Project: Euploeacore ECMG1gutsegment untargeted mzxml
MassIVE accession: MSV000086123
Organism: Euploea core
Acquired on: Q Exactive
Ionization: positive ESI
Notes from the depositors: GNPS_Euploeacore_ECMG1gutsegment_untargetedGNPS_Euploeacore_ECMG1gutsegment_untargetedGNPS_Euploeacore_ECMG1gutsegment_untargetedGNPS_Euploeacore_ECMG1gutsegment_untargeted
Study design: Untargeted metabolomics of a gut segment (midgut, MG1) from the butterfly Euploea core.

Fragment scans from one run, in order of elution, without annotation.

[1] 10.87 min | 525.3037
1) "63.9090","5"
2) "65.0940","6"
3) "73.9173","5"
4) "96.9905","6"
5) "111.1453","5"
6) "132.0152","6"
7) "145.9579","5"
8) "150.8907","5"
9) "160.1873","7"
10) "247.2891","6"
11) "281.8603","5"
12) "304.3784","11"
13) "345.2394","16"
14) "347.2557","28"
15) "357.7190","5"
16) "359.1966","6"
17) "405.3597","7"
18) "405.3814","13"
19) "405.3951","9"
20) "446.2824","5"
21) "509.1329","7"
22) "525.3038","100"

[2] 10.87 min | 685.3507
1) "116.9941","6"
2) "137.9518","5"
3) "175.1633","6"
4) "215.8213","100"
5) "231.0666","6"
6) "281.9965","5"
7) "304.3761","12"
8) "346.7368","6"
9) "357.9366","7"
10) "363.4483","6"
11) "381.2867","6"
12) "398.2974","6"
13) "405.2267","7"
14) "405.3422","6"
15) "405.3578","6"
16) "417.0002","5"
17) "442.5160","6"
18) "509.3078","21"
19) "536.6090","7"
20) "556.7782","6"
21) "665.4598","7"
22) "672.5374","6"

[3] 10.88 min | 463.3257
1) "75.8822","3"
2) "91.0080","4"
3) "103.0850","3"
4) "107.0234","3"
5) "123.1658","3"
6) "138.9221","4"
7) "145.1357","4"
8) "145.9920","4"
9) "156.8198","3"
10) "169.8437","3"
11) "175.1196","3"
12) "177.8999","3"
13) "257.8903","4"
14) "295.7280","3"
15) "298.9922","3"
16) "303.0487","3"
17) "311.7993","3"
18) "311.9683","4"
19) "405.4751","4"
20) "405.5003","6"
21) "439.8431","5"
22) "463.3248","100"

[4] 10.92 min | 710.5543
1) "54.0095","3"
2) "67.9504","3"
3) "82.8785","3"
4) "90.8715","3"
5) "124.0560","4"
6) "189.2376","4"
7) "215.2142","26"
8) "215.2208","49"
9) "289.7047","3"
10) "297.7576","4"
11) "359.1429","3"
12) "397.9141","4"
13) "435.3328","5"
14) "555.9077","3"
15) "596.6278","3"
16) "661.5000","22"
17) "676.4959","4"
18) "679.5111","100"

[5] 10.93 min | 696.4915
1) "209.1648","5"
2) "210.1487","12"
3) "226.1438","3"
4) "227.1750","2"
5) "228.1593","3"
6) "326.2802","3"
7) "336.2281","5"
8) "337.2119","5"
9) "342.2748","3"
10) "405.2343","2"
11) "405.2470","2"
12) "435.3329","3"
13) "436.3167","3"
14) "471.3539","6"
15) "661.5003","22"
16) "678.4791","4"
17) "679.5112","100"
18) "680.5076","4"
19) "692.6373","2"
20) "696.4899","4"

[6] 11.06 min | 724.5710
1) "210.1488","2"
2) "336.2281","3"
3) "408.2362","2"
4) "408.2527","2"
5) "435.3334","3"
6) "436.3167","3"
7) "452.3589","2"
8) "643.4902","2"
9) "661.5009","23"
10) "679.5113","100"

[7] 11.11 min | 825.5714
1) "209.1646","10"
2) "210.1487","75"
3) "227.1750","7"
4) "228.1593","45"
5) "245.1856","13"
6) "309.2533","10"
7) "336.2280","16"
8) "337.2117","54"
9) "354.2384","8"
10) "355.2223","37"
11) "435.3325","9"
12) "436.3169","28"
13) "453.3432","18"
14) "454.3271","45"
15) "471.3538","72"
16) "563.3796","16"
17) "580.4073","16"
18) "581.3915","31"
19) "680.4951","12"
20) "697.5208","11"
21) "807.5586","62"
22) "825.5684","100"

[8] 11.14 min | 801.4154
1) "85.0653","21"
2) "155.1177","5"
3) "218.2101","31"
4) "239.1752","4"
5) "294.8459","4"
6) "309.1208","19"
7) "319.2375","10"
8) "337.2484","56"
9) "383.2177","10"
10) "393.1782","11"
11) "401.2282","29"
12) "405.8869","4"
13) "417.2146","6"
14) "491.2515","100"
15) "491.2718","6"
16) "523.2780","5"
17) "553.9792","4"
18) "555.2312","67"
19) "565.3492","8"
20) "575.3105","8"
21) "587.2570","5"
22) "737.3597","10"

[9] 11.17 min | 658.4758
1) "209.1651","14"
2) "210.1488","70"
3) "215.2278","52"
4) "215.2344","88"
5) "227.1754","10"
6) "228.1595","48"
7) "242.1749","33"
8) "245.1866","9"
9) "259.2017","17"
10) "304.3649","11"
11) "336.2281","21"
12) "337.2117","79"
13) "355.2224","27"
14) "369.2379","46"
15) "436.3171","13"
16) "453.3433","16"
17) "454.3273","14"
18) "468.3432","18"
19) "563.3812","9"
20) "581.3909","17"
21) "595.4062","63"
22) "613.4164","100"

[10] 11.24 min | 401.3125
1) "100.1124","14"
2) "111.0443","2"
3) "143.0703","3"
4) "182.1539","3"
5) "210.1488","100"
6) "227.1752","7"
7) "228.1593","22"
8) "242.1749","46"
9) "259.2016","17"
10) "337.2119","33"
11) "369.2382","38"

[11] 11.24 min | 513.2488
1) "79.0562","46"
2) "83.9671","38"
3) "83.9999","49"
4) "89.1243","39"
5) "124.8714","40"
6) "171.1783","42"
7) "180.2081","42"
8) "207.2262","52"
9) "323.1999","79"
10) "377.6626","45"
11) "405.3029","86"
12) "405.3178","100"
13) "413.4836","43"
14) "413.6556","49"
15) "440.3773","52"
16) "445.2126","44"
17) "482.6522","45"
18) "513.2475","70"

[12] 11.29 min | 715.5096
1) "75.9301","5"
2) "82.9851","5"
3) "90.9977","6"
4) "91.0625","5"
5) "104.9892","6"
6) "110.8566","6"
7) "166.1222","5"
8) "170.1219","6"
9) "170.1260","5"
10) "237.0514","5"
11) "246.0526","6"
12) "282.0818","5"
13) "290.0709","6"
14) "303.0642","6"
15) "405.4183","6"
16) "405.4344","6"
17) "405.4514","7"
18) "429.6613","6"
19) "453.3375","5"
20) "470.7234","6"
21) "603.1918","6"
22) "715.5081","100"

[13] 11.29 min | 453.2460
1) "90.8790","1"
2) "100.1123","2"
3) "137.8704","1"
4) "172.9758","1"
5) "209.1647","7"
6) "210.1486","10"
7) "216.1857","7"
8) "216.1924","11"
9) "226.1909","6"
10) "326.2803","2"
11) "336.2278","8"
12) "356.8922","2"
13) "371.1673","6"
14) "405.3417","1"
15) "405.3863","2"
16) "405.4070","1"
17) "405.4227","2"
18) "405.4365","2"
19) "408.9057","1"
20) "414.1660","1"
21) "435.3327","50"
22) "453.2454","100"

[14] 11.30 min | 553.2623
1) "87.9589","7"
2) "88.0279","7"
3) "154.0383","7"
4) "210.1486","9"
5) "215.1485","10"
6) "215.1533","81"
7) "215.1602","75"
8) "215.1649","15"
9) "274.7142","8"
10) "274.7919","8"
11) "274.8538","7"
12) "274.8996","8"
13) "405.2218","8"
14) "405.2756","9"
15) "405.2962","7"
16) "405.3123","8"
17) "405.3271","10"
18) "440.5141","7"
19) "454.3466","7"
20) "455.4368","8"
21) "548.3365","8"
22) "553.2617","100"

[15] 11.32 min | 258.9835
1) "100.1124","19"
2) "117.1388","3"
3) "176.9298","3"
4) "194.9406","61"
5) "200.0916","4"
6) "209.1647","10"
7) "210.1487","2"
8) "212.9510","54"
9) "215.0142","4"
10) "217.9565","100"
11) "227.1751","8"
12) "229.1181","5"
13) "235.9671","34"
14) "258.9831","22"

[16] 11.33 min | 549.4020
1) "68.9561","5"
2) "82.8798","6"
3) "82.9053","6"
4) "90.9287","6"
5) "130.8901","6"
6) "185.9638","6"
7) "209.1646","9"
8) "215.8910","100"
9) "217.0489","7"
10) "221.2509","6"
11) "228.1597","7"
12) "347.0107","6"
13) "370.7348","6"
14) "405.2718","7"
15) "405.2949","8"
16) "405.3438","11"
17) "449.8391","6"
18) "531.3909","27"
19) "549.4008","64"

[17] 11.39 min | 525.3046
1) "75.9246","4"
2) "82.9854","4"
3) "89.0603","4"
4) "91.1132","3"
5) "159.1284","3"
6) "164.1059","3"
7) "210.1487","15"
8) "215.2440","37"
9) "215.2506","41"
10) "227.1752","7"
11) "228.0626","4"
12) "308.3166","4"
13) "318.3455","3"
14) "332.3615","4"
15) "371.1675","4"
16) "389.6503","4"
17) "400.6945","4"
18) "405.2986","4"
19) "405.3149","5"
20) "405.3328","5"
21) "405.3457","4"
22) "525.3036","100"

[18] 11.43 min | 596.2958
1) "60.0815","3"
2) "82.9007","2"
3) "138.0388","2"
4) "149.0015","3"
5) "161.8377","2"
6) "166.0751","2"
7) "182.0697","2"
8) "184.0732","100"
9) "215.8345","17"
10) "215.8410","27"
11) "219.9927","2"
12) "227.9681","2"
13) "240.9499","2"
14) "379.7105","2"
15) "410.0499","2"
16) "495.0131","3"
17) "495.0348","3"
18) "546.7161","3"
19) "557.2717","4"

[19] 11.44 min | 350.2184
1) "58.9917","20"
2) "75.8868","23"
3) "79.0971","26"
4) "80.9485","35"
5) "93.0702","25"
6) "101.0602","28"
7) "107.0983","22"
8) "112.9065","22"
9) "128.9823","22"
10) "129.9973","23"
11) "166.1742","26"
12) "215.1656","22"
13) "217.2185","27"
14) "219.9483","23"
15) "223.8752","23"
16) "273.1269","27"
17) "277.9651","25"
18) "280.1316","22"
19) "309.0619","38"
20) "330.2781","20"
21) "332.1860","24"
22) "350.2143","100"

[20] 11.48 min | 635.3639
1) "79.0588","3"
2) "79.0867","3"
3) "79.1091","3"
4) "83.9295","3"
5) "86.1013","4"
6) "90.9594","3"
7) "110.0550","4"
8) "162.0182","3"
9) "211.1879","3"
10) "215.1761","78"
11) "234.0860","3"
12) "259.8360","3"
13) "268.2681","4"
14) "305.8353","4"
15) "379.9965","4"
16) "405.2161","4"
17) "405.2715","5"
18) "405.2933","6"
19) "405.3116","5"
20) "405.3264","5"
21) "600.3419","4"
22) "635.3610","100"

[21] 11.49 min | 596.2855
1) "405.4810","2"
2) "555.2561","100"
3) "573.2668","19"
4) "596.2826","18"

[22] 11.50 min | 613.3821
1) "80.9485","12"
2) "209.1646","10"
3) "210.1486","100"
4) "217.8592","6"
5) "227.1751","11"
6) "228.1594","42"
7) "242.1750","30"
8) "245.1861","5"
9) "259.2014","11"
10) "336.2277","21"
11) "337.2117","62"
12) "354.2384","7"
13) "355.2221","26"
14) "368.2544","6"
15) "369.2381","32"
16) "436.3166","16"
17) "453.3426","12"
18) "454.3273","10"
19) "468.3422","13"
20) "485.3681","7"
21) "581.3914","12"
22) "595.4063","35"

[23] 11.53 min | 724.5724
1) "107.9671","6"
2) "108.9712","2"
3) "129.0909","2"
4) "137.9097","2"
5) "202.9149","2"
6) "209.1647","3"
7) "210.1487","4"
8) "227.2330","2"
9) "299.8225","2"
10) "308.1956","3"
11) "405.3553","2"
12) "405.3788","2"
13) "405.3974","3"
14) "405.4455","3"
15) "435.3336","3"
16) "436.3170","2"
17) "473.2894","2"
18) "515.3897","2"
19) "583.6512","3"
20) "661.5007","21"
21) "679.5112","100"
22) "711.9484","2"

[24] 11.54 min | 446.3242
1) "75.8890","4"
2) "75.9204","4"
3) "100.1124","15"
4) "133.0860","5"
5) "139.0272","4"
6) "161.0960","4"
7) "210.1488","91"
8) "227.1754","9"
9) "228.1594","34"
10) "242.1751","53"
11) "259.2017","16"
12) "304.3782","6"
13) "337.2120","63"
14) "349.9676","4"
15) "369.2383","100"
16) "383.2536","5"
17) "390.2513","4"
18) "401.2643","53"
19) "405.2845","4"
20) "405.3703","4"
21) "405.4013","5"
22) "422.7241","4"

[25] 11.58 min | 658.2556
1) "89.0602","7"
2) "110.9589","4"
3) "126.0774","13"
4) "203.0224","10"
5) "210.1488","10"
6) "337.2114","9"
7) "369.2379","7"
8) "405.2207","5"
9) "405.2356","6"
10) "425.1638","4"
11) "443.1740","7"
12) "461.1839","8"
13) "553.2113","25"
14) "564.9467","4"
15) "571.2208","60"
16) "589.2318","100"
17) "595.4067","7"
18) "607.2435","12"
19) "612.2477","21"
20) "613.4162","11"
21) "617.2266","47"
22) "658.2533","9"

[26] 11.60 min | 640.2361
1) "62.0063","5"
2) "62.0323","5"
3) "62.0627","5"
4) "73.0954","5"
5) "95.9619","7"
6) "107.9670","100"
7) "136.9615","5"
8) "184.0728","6"
9) "196.8282","5"
10) "206.2234","5"
11) "213.8117","5"
12) "217.8534","6"
13) "304.3769","12"
14) "404.3433","9"
15) "404.3629","9"
16) "404.3976","6"
17) "404.4409","6"
18) "438.8288","5"
19) "497.5352","6"
20) "527.3641","6"
21) "555.2578","27"
22) "573.2676","5"

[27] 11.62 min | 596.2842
1) "217.0686","6"
2) "217.0753","6"
3) "555.2560","100"
4) "573.2667","19"
5) "596.2830","11"

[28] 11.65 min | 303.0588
1) "137.0598","5"
2) "176.9304","4"
3) "183.9120","7"
4) "184.9563","4"
5) "194.9406","100"
6) "201.9224","5"
7) "203.9384","3"
8) "205.9691","5"
9) "209.9276","4"
10) "212.9510","88"
11) "217.9566","59"
12) "227.9381","13"
13) "235.9671","21"
14) "250.9540","4"
15) "256.8822","4"
16) "258.9829","12"
17) "265.0189","12"
18) "280.0869","4"
19) "283.0292","16"
20) "285.1227","6"
21) "285.1874","5"
22) "288.0345","4"

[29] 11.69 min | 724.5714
1) "118.0237","6"
2) "130.8826","7"
3) "131.9562","6"
4) "170.9400","7"
5) "203.7582","7"
6) "215.7790","23"
7) "215.7853","100"
8) "256.1931","6"
9) "284.7435","6"
10) "285.1357","6"
11) "360.9930","6"
12) "398.1183","6"
13) "405.2987","6"
14) "405.3198","6"
15) "405.3730","7"
16) "405.3877","8"
17) "417.3793","6"
18) "469.8709","6"
19) "514.1481","7"
20) "581.6742","7"
21) "661.5009","19"
22) "679.5107","97"

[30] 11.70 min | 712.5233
1) "82.9912","7"
2) "178.1799","7"
3) "210.1488","13"
4) "215.9644","100"
5) "215.9709","16"
6) "278.9871","7"
7) "282.8169","7"
8) "304.3763","14"
9) "377.7293","7"
10) "379.1529","7"
11) "405.2534","7"
12) "405.2773","9"
13) "405.3004","10"
14) "405.3185","7"
15) "405.3723","11"
16) "405.3853","11"
17) "531.4052","7"
18) "535.5817","8"
19) "643.0215","8"
20) "645.3868","7"
21) "684.5861","9"
22) "712.5213","18"
